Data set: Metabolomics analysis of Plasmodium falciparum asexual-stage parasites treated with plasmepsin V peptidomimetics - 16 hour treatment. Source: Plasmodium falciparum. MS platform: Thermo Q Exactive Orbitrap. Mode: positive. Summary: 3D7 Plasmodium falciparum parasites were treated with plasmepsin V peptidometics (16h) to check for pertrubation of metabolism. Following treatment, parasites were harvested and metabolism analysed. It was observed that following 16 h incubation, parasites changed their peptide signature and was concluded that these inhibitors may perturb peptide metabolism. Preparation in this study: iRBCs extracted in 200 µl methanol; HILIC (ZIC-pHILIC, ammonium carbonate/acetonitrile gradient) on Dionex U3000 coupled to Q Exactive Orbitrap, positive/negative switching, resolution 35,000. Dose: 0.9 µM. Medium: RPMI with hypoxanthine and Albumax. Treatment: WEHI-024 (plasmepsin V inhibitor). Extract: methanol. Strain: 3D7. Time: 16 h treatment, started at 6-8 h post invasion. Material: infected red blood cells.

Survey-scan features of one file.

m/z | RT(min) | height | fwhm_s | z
480.740 | 15.56 | 5.3e4 | 15 | -
647.651 | 15.56 | 3.9e4 | 15 | -
187.000 | 15.58 | 2.1e5 | 10 | -
300.204 | 15.58 | 6.5e4 | 14 | -
347.085 | 15.58 | 6.3e4 | 10 | -
131.034 | 15.58 | 5.5e4 | 10 | -
442.784 | 15.58 | 4.7e4 | 16 | -
85.064 | 15.58 | 4.4e4 | 14 | -
526.722 | 15.58 | 4.4e4 | 33 | -
728.630 | 15.58 | 4.4e4 | 10 | -
298.813 | 15.58 | 4.3e4 | 9 | -
1007.520 | 15.58 | 3.8e4 | 10 | -
215.062 | 15.59 | 4.6e4 | 7 | -
374.095 | 15.59 | 4.1e4 | 7 | -
245.978 | 15.59 | 4.1e4 | 10 | -
527.720 | 15.59 | 3.9e4 | 6 | -
659.676 | 15.59 | 3.7e4 | 10 | -
742.652 | 15.61 | 6.8e4 | 38 | -
1009.520 | 15.61 | 5.6e4 | 9 | -
576.699 | 15.62 | 2.2e5 | 60 | -
454.697 | 15.62 | 9.5e4 | 50 | -
166.071 | 15.62 | 5.8e4 | 7 | -
1178.433 | 15.62 | 5.3e4 | 10 | -
377.791 | 15.62 | 4.8e4 | 25 | -
142.026 | 15.62 | 3.8e4 | 15 | -
708.654 | 15.64 | 8.7e4 | 22 | -
958.541 | 15.64 | 6.5e4 | 16 | -
680.650 | 15.64 | 6.1e4 | 31 | -
453.276 | 15.64 | 5.3e4 | 4 | -
716.609 | 15.64 | 5.0e4 | 10 | -
177.091 | 15.64 | 4.7e4 | 27 | -
216.057 | 15.64 | 3.8e4 | 6 | -
252.014 | 15.64 | 3.6e4 | 10 | -
219.917 | 15.66 | 1.2e5 | 13 | -
278.080 | 15.67 | 1.4e5 | 14 | -
319.873 | 15.67 | 7.1e4 | 7 | -
1038.522 | 15.67 | 6.3e4 | 14 | -
508.666 | 15.67 | 5.5e4 | 12 | -
421.173 | 15.67 | 5.4e4 | 27 | -
681.740 | 15.67 | 4.5e4 | 9 | -
284.171 | 15.69 | 3.2e5 | 22 | -
177.106 | 15.69 | 2.8e5 | 14 | -
347.166 | 15.69 | 2.6e5 | 14 | 1
144.006 | 15.69 | 1.2e5 | 7 | -
181.961 | 15.69 | 1.1e5 | 16 | -
174.087 | 15.69 | 4.1e4 | 11 | -
1077.474 | 15.70 | 5.5e4 | 6 | -
160.080 | 15.70 | 5.5e4 | 15 | -
381.873 | 15.70 | 4.5e4 | 10 | -
889.586 | 15.70 | 3.9e4 | 22 | 1
419.830 | 15.70 | 3.6e4 | 10 | -
809.608 | 15.72 | 5.7e4 | 5 | -
1059.500 | 15.72 | 4.0e4 | 12 | -
96.928 | 15.73 | 2.8e5 | 30 | -
340.315 | 15.73 | 5.1e4 | 10 | -
646.654 | 15.73 | 3.9e4 | 8 | -
317.114 | 15.73 | 3.8e4 | 11 | -
857.588 | 15.75 | 5.9e4 | 23 | -
285.174 | 15.75 | 5.2e4 | 15 | -
94.932 | 15.75 | 3.6e4 | 31 | -
250.188 | 15.77 | 5.2e4 | 13 | -
596.675 | 15.77 | 4.4e4 | 9 | -
628.675 | 15.77 | 4.0e4 | 14 | -
1039.523 | 15.77 | 3.7e4 | 13 | -
827.586 | 15.78 | 5.4e4 | 8 | -
381.078 | 15.78 | 4.9e4 | 13 | -
907.565 | 15.78 | 4.4e4 | 10 | -
928.542 | 15.78 | 4.1e4 | 17 | -
309.058 | 15.80 | 8.8e4 | 14 | -
708.254 | 15.80 | 5.2e4 | 12 | -
340.203 | 15.80 | 4.6e4 | 7 | -
1108.478 | 15.80 | 4.6e4 | 6 | -
595.676 | 15.80 | 4.0e4 | 8 | -
159.117 | 15.80 | 3.9e4 | 17 | -
746.210 | 15.81 | 8.9e4 | 12 | 1
130.159 | 15.81 | 7.4e4 | 30 | -
1008.521 | 15.81 | 6.3e4 | 14 | -
709.653 | 15.81 | 5.8e4 | 7 | -
558.721 | 15.81 | 4.8e4 | 11 | -
351.249 | 15.81 | 3.7e4 | 8 | -
707.654 | 15.83 | 6.3e4 | 17 | -
859.587 | 15.83 | 6.1e4 | 34 | -
877.567 | 15.83 | 6.0e4 | 11 | -
828.586 | 15.83 | 5.8e4 | 9 | -
939.565 | 15.83 | 4.8e4 | 11 | -
1016.478 | 15.83 | 4.7e4 | 15 | -
659.675 | 15.83 | 3.9e4 | 7 | -
777.610 | 15.84 | 8.4e4 | 32 | -
340.327 | 15.84 | 5.7e4 | 7 | -
977.519 | 15.84 | 5.3e4 | 17 | -
599.400 | 15.84 | 5.2e4 | 10 | -
647.653 | 15.84 | 3.9e4 | 8 | -
914.528 | 15.86 | 6.0e4 | 9 | -
826.589 | 15.86 | 5.5e4 | 7 | -
146.165 | 15.88 | 5.9e4 | 18 | -
696.634 | 15.88 | 5.2e4 | 11 | -
726.635 | 15.88 | 4.9e4 | 9 | -
895.550 | 15.89 | 5.3e4 | 6 | -
695.639 | 15.89 | 4.6e4 | 8 | -
453.277 | 15.91 | 5.9e4 | 17 | -
926.548 | 15.91 | 5.0e4 | 14 | -
845.573 | 15.91 | 4.9e4 | 6 | -
946.522 | 15.91 | 4.5e4 | 6 | -
185.116 | 15.91 | 3.8e4 | 5 | -
746.613 | 15.91 | 3.7e4 | 10 | -
663.648 | 15.92 | 5.3e4 | 10 | -
227.152 | 15.92 | 5.1e4 | 19 | -
212.074 | 15.92 | 5.0e4 | 11 | -
112.931 | 15.92 | 4.0e4 | 6 | -
1027.507 | 15.92 | 3.8e4 | 5 | -
1014.487 | 15.94 | 4.9e4 | 10 | -
694.644 | 15.94 | 4.8e4 | 5 | -
863.557 | 15.94 | 4.1e4 | 7 | -
814.573 | 15.96 | 1.0e5 | 25 | -
712.631 | 15.96 | 9.6e4 | 64 | -
813.584 | 15.96 | 4.6e4 | 7 | -
319.161 | 15.96 | 4.5e4 | 10 | -
326.280 | 15.96 | 3.7e4 | 4 | -
782.587 | 15.96 | 3.6e4 | 5 | -
714.625 | 15.97 | 8.2e4 | 10 | -
650.637 | 15.97 | 6.9e4 | 18 | 1
450.719 | 15.97 | 6.4e4 | 39 | -
352.762 | 15.97 | 5.5e4 | 9 | -
175.119 | 15.97 | 5.1e4 | 14 | -
390.717 | 15.97 | 5.1e4 | 11 | -
340.339 | 15.97 | 4.3e4 | 9 | -
912.541 | 15.97 | 4.2e4 | 7 | -
732.606 | 15.97 | 4.2e4 | 5 | -
134.081 | 15.97 | 3.8e4 | 5 | -
252.805 | 15.99 | 1.9e5 | 19 | -
388.718 | 15.99 | 9.9e4 | 12 | -
512.720 | 15.99 | 9.6e4 | 36 | -
612.675 | 15.99 | 8.3e4 | 59 | -
273.073 | 15.99 | 6.4e4 | 34 | -
314.806 | 15.99 | 6.1e4 | 22 | -
357.027 | 15.99 | 3.9e4 | 10 | -
312.808 | 16.00 | 2.0e5 | 21 | -
288.006 | 16.00 | 1.8e5 | 88 | -
198.923 | 16.00 | 1.4e5 | 94 | -
251.164 | 16.00 | 9.0e4 | 8 | -
360.739 | 16.00 | 7.2e4 | 6 | -
300.204 | 16.00 | 6.7e4 | 8 | 2
342.265 | 16.00 | 6.2e4 | 10 | -
130.159 | 16.00 | 5.8e4 | 11 | -
298.096 | 16.00 | 5.8e4 | 11 | -
340.203 | 16.00 | 5.7e4 | 6 | -
748.608 | 16.00 | 5.2e4 | 18 | -
209.069 | 16.00 | 5.1e4 | 7 | -
688.602 | 16.00 | 5.0e4 | 16 | -
243.980 | 16.02 | 2.0e5 | 95 | -
788.558 | 16.02 | 6.7e4 | 26 | -
319.072 | 16.02 | 6.7e4 | 15 | -
548.697 | 16.02 | 5.9e4 | 11 | -
348.785 | 16.04 | 2.6e5 | 14 | -
412.763 | 16.04 | 1.2e5 | 28 | -
350.763 | 16.04 | 1.2e5 | 29 | -
350.783 | 16.04 | 7.5e4 | 13 | -
227.199 | 16.04 | 5.9e4 | 9 | -
268.818 | 16.04 | 5.3e4 | 12 | -
858.516 | 16.04 | 4.4e4 | 5 | -
351.250 | 16.04 | 3.9e4 | 18 | -
176.893 | 16.05 | 2.4e5 | 16 | -
306.774 | 16.05 | 1.5e5 | 33 | -
586.652 | 16.05 | 8.6e4 | 14 | -
522.671 | 16.05 | 7.7e4 | 10 | -
620.647 | 16.05 | 6.3e4 | 10 | -
308.772 | 16.05 | 6.0e4 | 21 | -
340.190 | 16.05 | 5.0e4 | 15 | -
588.647 | 16.05 | 4.6e4 | 11 | -
924.488 | 16.05 | 4.4e4 | 15 | -
658.604 | 16.05 | 4.4e4 | 4 | -
637.627 | 16.05 | 4.0e4 | 10 | -
214.850 | 16.07 | 2.6e5 | 18 | -
386.739 | 16.07 | 1.5e5 | 15 | -
272.873 | 16.07 | 8.0e4 | 10 | -
622.630 | 16.07 | 7.0e4 | 9 | -
888.514 | 16.07 | 6.5e4 | 21 | -
424.695 | 16.07 | 5.8e4 | 16 | -
860.503 | 16.07 | 5.1e4 | 8 | -
544.739 | 16.07 | 4.8e4 | 7 | -
245.978 | 16.07 | 4.4e4 | 11 | -
374.808 | 16.07 | 4.0e4 | 9 | -
862.492 | 16.07 | 3.8e4 | 11 | -
823.533 | 16.07 | 3.6e4 | 6 | -
310.828 | 16.08 | 3.7e5 | 13 | -
446.761 | 16.08 | 1.7e5 | 11 | -
484.717 | 16.08 | 1.4e5 | 12 | -
786.565 | 16.08 | 9.2e4 | 24 | 1
312.826 | 16.08 | 8.0e4 | 12 | -
582.692 | 16.08 | 5.9e4 | 7 | -
388.739 | 16.08 | 5.2e4 | 11 | -
414.764 | 16.08 | 4.7e4 | 10 | -
988.469 | 16.08 | 4.7e4 | 10 | -
408.805 | 16.08 | 4.1e4 | 8 | -
720.605 | 16.08 | 4.0e4 | 7 | -
756.571 | 16.08 | 3.8e4 | 10 | -
722.585 | 16.08 | 3.6e4 | 8 | -
132.102 | 16.10 | 4.6e4 | 9 | -
514.718 | 16.10 | 3.9e4 | 12 | -
738.583 | 16.10 | 3.7e4 | 4 | -
